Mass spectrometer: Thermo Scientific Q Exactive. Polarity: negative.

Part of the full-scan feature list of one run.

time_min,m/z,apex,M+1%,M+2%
5.59,354.925,1.2e5,-,-
5.59,728.879,1.0e5,-,-
5.59,294.903,9.5e4,-,-
5.59,436.906,9.4e4,-,-
5.59,650.853,7.6e4,-,-
5.59,240.952,7.1e4,-,-
5.59,139.976,6.0e4,-,-
5.59,670.836,5.9e4,-,-
5.59,584.865,5.6e4,-,-
5.59,145.969,5.4e4,-,-
5.59,534.883,5.0e4,-,-
5.60,159.052,2.7e5,-,-
5.60,452.902,2.5e5,-,-
5.60,588.834,1.8e5,-,-
5.60,158.057,1.5e5,-,-
5.60,392.880,1.1e5,-,-
5.60,490.857,9.7e4,-,-
5.60,258.964,9.3e4,-,-
5.60,494.956,6.7e4,-,-
5.60,451.228,6.0e4,-,-
5.60,590.832,5.1e4,-,-
5.60,735.799,4.9e4,-,-
5.60,137.996,4.0e4,-,-
5.61,337.974,2.3e5,-,-
5.61,97.977,1.7e5,-,-
5.61,114.980,1.1e5,-,-
5.61,158.970,9.8e4,-,-
5.61,650.871,7.5e4,-,-
5.61,608.911,4.9e4,-,-
5.61,84.009,3.7e4,-,-
5.61,770.812,3.2e4,-,-
5.62,352.732,1.8e5,-,-
5.62,312.933,1.4e5,-,-
5.62,884.762,6.9e4,-,-
5.62,187.001,6.6e4,-,-
5.62,100.004,5.5e4,-,-
5.62,301.000,5.1e4,-,-
5.62,394.878,4.1e4,-,-
5.62,507.891,3.8e4,-,-
5.63,140.963,3.4e5,-,-
